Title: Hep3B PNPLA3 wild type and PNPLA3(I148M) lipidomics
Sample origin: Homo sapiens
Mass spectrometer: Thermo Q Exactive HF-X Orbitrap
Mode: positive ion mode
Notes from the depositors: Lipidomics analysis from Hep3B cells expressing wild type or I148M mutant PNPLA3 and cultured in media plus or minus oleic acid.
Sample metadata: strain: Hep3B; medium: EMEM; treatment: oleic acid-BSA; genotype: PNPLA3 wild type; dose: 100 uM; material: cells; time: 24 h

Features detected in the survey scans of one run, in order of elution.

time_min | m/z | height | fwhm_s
17.69 | 746.6580 | 3.0e6 | 188
17.69 | 630.6161 | 1.1e6 | 6
17.69 | 652.6735 | 7.0e5 | 5
17.70 | 822.6738 | 2.6e6 | 34
17.73 | 736.6448 | 6.8e5 | 12
17.73 | 638.6471 | 6.2e5 | 6
17.80 | 1030.8052 | 1.6e6 | 9
17.81 | 1061.7754 | 6.4e5 | 7
17.83 | 1056.8207 | 5.4e6 | 7
17.83 | 603.5347 | 1.8e6 | 8
17.84 | 339.2894 | 7.7e5 | 8
17.86 | 862.7494 | 3.9e6 | 6
17.86 | 1322.2645 | 2.8e6 | 5
17.86 | 656.6298 | 2.0e6 | 5
17.86 | 678.6873 | 1.6e6 | 5
17.86 | 856.6783 | 1.6e6 | 5
17.86 | 889.7633 | 1.4e6 | 10
17.86 | 577.5190 | 1.3e6 | 9
17.86 | 1204.3337 | 1.3e6 | 5
17.86 | 383.3307 | 1.2e6 | 5
17.86 | 1202.3347 | 1.1e6 | 5
17.86 | 264.2684 | 8.5e5 | 5
17.86 | 913.7675 | 8.0e5 | 9
17.87 | 694.6820 | 7.8e6 | 5
17.87 | 836.7335 | 3.3e6 | 6
17.87 | 688.6010 | 2.5e6 | 5
17.87 | 614.6236 | 2.2e6 | 5
17.87 | 867.7046 | 1.6e6 | 7
17.87 | 1300.2827 | 1.3e6 | 5
17.87 | 841.6890 | 1.2e6 | 5
17.87 | 912.7658 | 7.1e5 | 7
17.87 | 708.6971 | 5.8e5 | 5
17.89 | 829.7171 | 3.3e6 | 24
17.90 | 886.7499 | 7.2e5 | 12
17.93 | 808.7023 | 7.8e5 | 5
17.93 | 834.7187 | 7.3e5 | 6
17.95 | 735.5695 | 1.2e6 | 6
17.96 | 762.6601 | 7.4e5 | 10
17.96 | 721.5806 | 7.3e5 | 7
17.98 | 700.6056 | 1.4e6 | 20
18.04 | 830.6634 | 6.8e6 | 7
18.06 | 676.6605 | 7.1e5 | 6
18.09 | 995.9115 | 1.3e6 | 7
18.14 | 921.7505 | 9.1e5 | 12
18.14 | 914.7229 | 7.7e5 | 7
18.15 | 795.6287 | 6.0e6 | 6
18.15 | 817.6103 | 3.7e6 | 6
18.15 | 839.6637 | 3.5e6 | 6
18.15 | 622.6499 | 1.6e6 | 6
18.15 | 711.5690 | 1.4e6 | 9
18.15 | 868.6758 | 1.0e6 | 4
18.15 | 652.6603 | 1.0e6 | 6
18.15 | 833.5849 | 9.0e5 | 6
18.15 | 796.6989 | 6.8e5 | 7
18.15 | 854.6988 | 5.7e5 | 17
18.15 | 671.5763 | 5.6e5 | 9
18.18 | 890.7804 | 7.7e6 | 6
18.18 | 895.7360 | 4.2e6 | 6
18.18 | 917.7935 | 2.5e6 | 7
18.18 | 1388.9601 | 2.4e6 | 12
18.18 | 940.7390 | 2.3e6 | 6
18.18 | 855.7438 | 1.2e6 | 6
18.18 | 573.4875 | 1.0e6 | 6
18.18 | 911.7079 | 9.0e5 | 6
18.18 | 1438.9752 | 7.7e5 | 14
18.18 | 945.6944 | 6.7e5 | 6
18.20 | 864.7649 | 6.5e6 | 6
18.20 | 869.7208 | 3.9e6 | 6
18.20 | 885.6944 | 8.0e5 | 6
18.22 | 838.7493 | 2.4e6 | 6
18.22 | 864.7087 | 1.9e6 | 6
18.22 | 843.7021 | 1.2e6 | 5
18.22 | 1278.3536 | 9.7e5 | 5
18.22 | 217.1047 | 8.8e5 | 79
18.22 | 1276.3541 | 6.8e5 | 4
18.25 | 762.6599 | 9.2e5 | 6
18.26 | 788.6760 | 2.4e6 | 9
18.26 | 793.6321 | 6.7e5 | 8
18.28 | 938.7807 | 2.1e6 | 5
18.28 | 940.7960 | 1.8e6 | 12
18.28 | 964.7964 | 1.8e6 | 5
18.28 | 943.7371 | 1.1e6 | 5
18.28 | 819.6465 | 1.0e6 | 7
18.28 | 969.7531 | 9.7e5 | 5
18.28 | 945.7511 | 9.4e5 | 11
18.28 | 967.8111 | 9.0e5 | 10
18.28 | 991.8091 | 5.8e5 | 5
18.29 | 888.7645 | 1.8e6 | 7
18.29 | 1397.9480 | 1.3e6 | 10
18.29 | 813.6841 | 1.2e6 | 49
18.31 | 664.6617 | 2.1e6 | 6
18.31 | 646.6503 | 1.8e6 | 6
18.31 | 1419.9279 | 9.7e5 | 8
18.32 | 696.6502 | 2.7e6 | 6
18.32 | 423.3831 | 1.7e6 | 5
18.32 | 339.2892 | 1.2e6 | 6
18.32 | 688.6323 | 7.6e5 | 8
18.32 | 313.2736 | 7.1e5 | 7
18.34 | 722.6656 | 7.4e6 | 6
18.34 | 727.6207 | 3.2e6 | 5
